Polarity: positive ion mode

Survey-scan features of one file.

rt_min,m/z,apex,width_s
1.11,322.965,3.7e1,4
1.11,393.972,2.5e1,4
1.11,349.055,1.1e1,3
1.11,210.940,1.0e1,3
1.12,285.915,8.9e0,4
1.12,277.961,5.9e1,4
1.13,133.057,8.8e0,8
1.14,143.037,1.8e1,3
1.15,139.040,2.5e1,5
1.15,123.064,7.2e0,6
1.16,157.015,2.9e1,11
1.16,189.039,1.8e1,5
1.16,115.044,1.8e1,7
1.17,130.055,2.3e1,6
1.17,128.957,2.1e1,5
1.17,143.958,8.1e0,7
1.18,487.021,1.0e1,8
1.18,396.012,2.3e1,4
1.19,130.973,3.0e1,4
1.19,114.976,1.1e1,6
1.20,259.960,1.9e1,6
1.21,127.043,2.0e1,7
1.24,277.095,4.7e1,2
1.24,275.991,2.6e1,6
1.25,383.067,2.0e1,3
1.26,152.058,3.7e1,5
1.26,158.011,8.1e0,5
1.28,460.182,2.6e1,4
1.28,114.975,1.2e1,4
1.29,101.030,2.6e1,4
1.29,129.024,1.4e1,4
1.30,136.066,4.1e1,2
1.30,128.959,2.6e1,7
1.31,161.095,6.4e1,3
1.31,217.126,5.3e1,4
1.32,148.067,1.9e1,5
1.32,186.962,9.5e0,8
1.33,643.149,9.1e0,4
1.34,124.043,4.2e1,3
1.35,322.078,1.8e1,7
1.35,406.976,1.2e1,4
1.36,113.970,3.1e1,20
1.36,157.015,2.0e1,3
1.36,143.957,1.0e1,5
1.36,601.011,9.1e0,6
1.37,463.965,1.3e1,4
1.37,158.007,1.0e1,5
1.37,213.952,1.0e1,9
1.38,141.965,4.7e1,6
1.38,158.964,3.5e1,18
1.38,283.951,8.1e0,3
1.39,128.956,2.2e1,4
1.39,114.977,9.1e0,9
1.40,130.971,2.5e1,6
1.40,189.039,1.7e1,4
1.40,104.116,1.5e1,4
1.41,269.964,1.5e1,4
1.43,141.961,4.9e1,4
1.43,104.062,3.8e1,4
1.43,277.021,3.3e1,8
1.44,348.056,3.5e1,5
1.46,308.073,9.1e0,2
1.47,432.996,3.2e1,2
1.47,134.045,9.1e0,4
1.47,102.019,7.1e0,5
1.48,247.122,5.8e1,3
1.48,228.047,5.6e1,2
1.48,420.992,4.3e1,2
1.48,452.976,2.6e1,4
1.48,643.134,1.9e1,3
1.49,406.131,4.6e1,3
1.49,130.054,3.3e1,3
1.49,451.964,2.6e1,5
1.49,347.959,1.7e1,4
1.49,538.099,1.2e1,5
1.50,230.985,6.0e1,4
1.50,215.015,5.6e1,5
1.50,147.036,4.9e1,3
1.50,116.076,1.1e1,3
1.51,187.113,2.6e1,4
1.51,287.967,4.0e1,5
1.51,323.070,1.3e1,4
1.52,189.039,9.6e0,5
1.54,115.046,1.0e1,5
1.55,128.956,2.4e1,7
1.55,188.087,1.5e1,5
1.55,114.979,9.1e0,5
1.56,169.008,1.8e1,3
1.56,256.121,2.9e1,3
1.57,153.043,2.4e1,3
1.57,332.124,1.8e1,3
1.58,113.970,3.3e1,15
1.58,152.066,1.1e1,4
1.58,202.961,1.0e1,6
1.58,335.939,7.1e0,2
1.59,158.002,1.6e1,10
1.60,186.958,1.6e1,4
1.60,104.111,1.2e1,11
1.61,170.081,2.7e1,4
1.61,229.155,1.8e1,7
1.62,211.959,3.0e1,5
1.63,322.579,1.8e1,3
1.65,121.067,1.9e1,4
1.66,124.052,2.9e1,7
1.66,145.932,1.1e1,8
1.68,514.089,1.8e1,5
1.68,323.082,1.3e1,6
1.69,127.041,8.4e0,4
1.70,643.133,3.0e1,7
1.70,121.071,2.1e1,5
1.71,696.033,9.1e0,5
1.72,166.059,4.1e1,7
1.72,117.940,1.8e1,3
1.73,104.108,9.1e0,6
1.74,143.962,1.9e1,7
1.76,129.018,1.0e1,6
1.77,135.950,1.1e1,4
1.78,172.059,8.0e0,6
1.80,158.962,4.8e1,8
1.80,323.072,2.4e1,6
1.80,158.004,1.5e1,7
1.80,348.059,1.1e1,4
1.81,514.089,2.2e1,3
1.81,159.031,8.1e0,2
1.83,130.011,1.1e1,7
1.84,158.966,5.3e1,3
1.84,145.934,1.1e1,5
1.85,259.040,8.1e0,5
1.86,229.148,5.4e1,5
1.86,130.971,3.4e1,16
1.86,205.030,2.1e1,4
1.86,205.119,1.8e1,3
1.86,117.938,9.1e0,5
1.88,355.057,4.7e1,3
1.88,130.054,4.4e1,13
1.88,119.054,4.1e1,2
1.88,666.032,3.3e1,3
1.88,381.055,9.3e0,4
1.89,269.153,5.2e1,4
1.89,152.058,5.1e1,3
1.89,217.952,2.6e1,3
1.89,289.964,6.3e1,3
1.89,538.091,2.5e1,3
1.89,219.137,2.2e1,4
1.90,241.151,4.5e1,6
1.90,159.032,1.9e1,3
1.91,549.220,1.0e1,5
1.93,189.122,3.2e1,3
1.93,117.944,1.0e1,5
1.94,170.044,5.6e1,4
1.95,169.011,2.8e1,4
1.95,130.013,1.4e1,3
1.95,115.972,8.3e0,8
1.98,158.000,2.3e1,10
2.00,241.152,2.8e1,4
2.01,158.963,5.0e1,9
2.02,102.021,1.1e1,9
2.03,116.077,2.3e1,3
2.10,143.120,1.4e1,2
2.11,221.084,1.4e1,3
2.11,145.934,1.1e1,12
2.13,128.955,3.7e1,17
2.13,139.025,8.1e0,4
2.14,182.973,1.2e1,4
2.16,154.967,9.1e0,3
2.17,202.948,8.1e0,4
2.18,102.018,1.4e1,14
2.18,143.043,9.1e0,7
2.19,261.140,6.4e1,3
2.20,128.959,3.5e1,3
2.21,130.059,7.1e0,4
2.22,114.975,1.9e1,6
2.22,152.055,9.1e0,4
2.22,130.972,5.0e1,30
2.24,150.061,1.3e1,4
2.24,130.011,1.3e1,8
2.26,111.026,1.6e1,10
2.27,179.068,8.1e0,5
2.27,158.007,3.4e1,13
2.27,111.988,9.1e0,5
2.28,128.957,3.5e1,3
2.28,112.957,9.1e0,3
2.29,115.972,1.2e1,6
2.30,356.000,1.6e1,5
2.31,538.098,3.4e1,4
2.32,142.970,1.0e1,3
2.32,109.037,9.1e0,4
2.33,117.940,1.2e1,7
2.33,171.997,7.1e0,4
2.34,159.966,8.1e0,7
2.35,283.123,3.2e1,3
2.36,166.087,1.0e1,7
2.36,140.051,9.1e0,3
2.36,156.965,7.1e0,4
2.37,111.024,1.5e1,5
2.39,143.968,1.1e1,4
2.40,128.956,4.3e1,6
2.40,112.019,8.6e0,3
2.40,258.882,7.1e0,4
2.42,186.955,3.4e1,7
2.42,535.099,1.5e1,4
2.43,305.113,3.2e1,2
2.43,100.515,7.8e0,6
2.44,114.970,1.0e1,5
2.45,169.051,3.2e1,2
2.46,322.079,1.1e1,4
2.46,334.147,8.8e0,2
2.47,141.964,4.8e1,75
2.49,111.026,2.1e1,6
2.49,130.009,1.6e1,7
2.49,117.940,1.1e1,3
2.49,452.141,9.1e0,5
2.53,215.142,8.3e0,4
2.55,149.062,5.5e1,3
2.55,103.059,3.5e1,3
2.56,131.053,5.0e1,3
2.56,107.058,1.4e1,5
2.57,745.307,2.2e1,5
2.60,130.974,5.0e1,6
2.60,179.067,1.9e1,3
2.60,145.936,1.1e1,5
2.61,112.023,8.1e0,2
2.62,182.980,1.0e1,4
2.62,115.966,7.2e0,4
2.63,110.026,9.1e0,4
2.63,169.981,8.3e0,9
2.64,369.990,3.1e1,4
2.64,130.016,1.3e1,10
2.66,203.137,4.1e1,3
2.66,261.039,1.8e1,3
2.66,137.026,1.2e1,3
2.66,355.087,1.0e1,4
2.67,281.144,6.4e1,3
2.69,156.969,1.3e1,7
2.70,286.158,7.3e0,3
2.71,308.079,3.0e1,4
2.72,112.967,1.2e1,4
2.72,304.165,1.0e1,4
2.72,110.024,9.1e0,4
2.75,177.060,9.1e0,3
2.76,516.207,1.3e1,5
2.77,130.013,1.8e1,6
2.77,236.937,8.1e0,4
2.77,243.131,1.9e1,5
2.77,422.126,1.2e1,4
2.78,404.130,4.1e1,2
2.79,260.157,3.3e1,3
2.80,186.954,2.6e1,5
2.84,117.941,8.4e0,7
2.85,231.964,1.7e1,5
2.85,132.109,1.5e1,3
2.85,112.021,9.6e0,6
2.85,115.976,9.4e0,4
2.87,202.957,7.9e0,2
2.92,186.958,2.9e1,14
2.92,145.934,1.0e1,5
2.93,350.048,2.0e1,4
2.93,111.028,1.9e1,11
2.93,130.016,1.7e1,7
2.93,112.016,8.1e0,4
2.93,342.199,6.4e1,4
2.94,115.972,1.3e1,4
3.00,113.969,6.0e1,91
3.00,130.010,1.4e1,6
3.01,115.972,1.1e1,4
3.01,787.126,9.6e0,3
3.02,186.955,3.1e1,6
3.03,142.975,8.1e0,5
3.04,298.091,4.1e1,2
3.04,128.956,4.1e1,32
3.04,114.979,1.5e1,4
3.09,231.169,4.8e1,4
3.09,145.935,1.1e1,7
3.11,757.124,4.8e1,3
3.11,130.009,1.5e1,5
3.12,111.991,9.6e0,3
3.13,229.148,4.7e1,5
3.13,102.017,1.3e1,4
3.15,110.024,8.1e0,6
3.15,700.096,5.1e1,4
3.15,701.115,2.3e1,5
3.19,130.070,1.1e1,5
3.20,146.064,3.7e1,3
3.20,114.977,8.9e0,6
3.21,593.158,2.5e1,2
3.22,130.971,5.8e1,47
3.24,112.019,1.0e1,3
3.25,145.937,1.8e1,3
3.25,143.965,1.0e1,4
3.26,102.020,1.6e1,10
3.26,166.089,1.4e1,2
3.26,236.933,1.1e1,3
3.27,563.212,1.0e1,4
3.28,112.965,8.1e0,5
3.29,158.006,4.0e1,44
3.31,111.024,2.5e1,16
3.31,338.072,1.9e1,3
3.32,169.048,9.1e0,5
3.33,261.136,3.9e1,5
3.34,130.970,4.9e1,9
3.35,757.161,2.9e1,3
3.36,130.012,1.7e1,7
3.36,205.088,1.5e1,8
3.37,158.004,3.7e1,10
3.39,114.975,1.2e1,6
3.39,114.097,1.0e1,2
3.40,111.989,1.5e1,7
3.41,111.025,2.7e1,13
3.42,169.981,7.6e0,4
3.42,156.969,7.1e0,3
3.43,130.015,1.8e1,5
3.43,102.016,9.8e0,4
3.43,117.940,9.1e0,7
3.45,130.973,5.3e1,12
3.46,110.025,1.4e1,8
3.48,130.010,1.1e1,4
3.48,156.965,1.0e1,3
3.49,279.131,3.0e1,2
3.49,182.965,9.1e0,4
3.51,611.121,6.0e1,3
3.53,128.959,3.8e1,7
3.55,342.163,1.4e1,3
3.57,117.098,1.4e1,3
3.58,295.120,3.2e1,3
3.59,293.105,2.4e1,3
3.59,111.023,2.3e1,7
3.59,245.183,1.2e1,3
3.59,117.941,9.2e0,5
3.59,114.982,7.1e0,4
3.60,158.007,2.8e1,11
3.60,597.102,2.5e1,3
3.60,102.019,1.6e1,15
3.60,924.557,1.2e1,3
3.60,110.022,1.0e1,10
3.61,579.100,5.5e1,5
3.61,634.035,3.8e1,3
3.62,543.998,8.1e0,3
3.64,113.971,5.3e1,6
3.64,128.957,4.5e1,3
3.64,368.103,1.2e1,3
3.65,128.954,4.5e1,11
3.65,295.153,1.5e1,4
3.67,727.147,2.8e1,4
3.68,143.041,9.1e0,3
3.69,411.186,1.4e1,3
3.69,115.974,1.1e1,4
3.70,147.047,2.6e1,4
3.70,110.024,1.0e1,7
3.71,773.161,2.5e1,2
3.72,744.160,1.5e1,5
3.73,130.972,5.9e1,17
3.73,156.966,7.1e0,5
3.74,186.957,3.0e1,15
3.75,128.958,3.9e1,5
3.75,111.986,1.3e1,10
3.75,158.005,4.3e1,14
3.75,145.937,1.3e1,12
3.76,114.977,9.1e0,9
3.77,130.010,1.1e1,5
3.79,608.564,4.9e1,3
3.79,724.005,2.0e1,3
3.80,680.030,6.2e1,4
3.80,1795.198,4.8e1,4
3.80,605.061,3.0e1,5
3.80,675.043,2.4e1,5
3.80,1797.211,2.4e1,3
3.80,678.023,9.5e0,3
3.81,597.110,6.2e1,4
3.81,1217.126,3.4e1,3
3.81,652.064,1.1e1,4
3.81,1212.128,1.0e1,2
3.84,141.964,3.4e1,9
3.85,186.958,2.3e1,5
3.85,610.053,9.2e0,3
3.85,171.994,7.9e0,5
3.86,114.973,1.1e1,6
3.86,607.048,1.1e1,3
3.86,351.143,1.1e1,4
3.87,1199.121,3.0e1,4
3.88,587.111,5.3e1,4
3.88,341.131,2.1e1,3
3.89,569.635,1.1e1,4
3.89,115.971,1.0e1,9
3.89,111.991,8.1e0,5
3.90,618.033,2.6e1,3
3.92,614.311,2.3e1,4
3.92,1229.119,1.8e1,4
3.92,434.251,1.4e1,4
3.92,1274.124,5.9e1,3
3.92,615.122,5.3e1,2
3.92,635.084,4.8e1,4
3.93,333.024,2.9e1,3
3.94,515.112,6.3e1,3
3.97,141.961,3.7e1,5
3.97,640.228,2.5e1,4
3.97,112.961,1.0e1,4
3.97,728.154,3.4e1,5
3.97,112.020,1.3e1,7
3.98,422.142,4.6e1,4
3.98,186.956,2.5e1,10
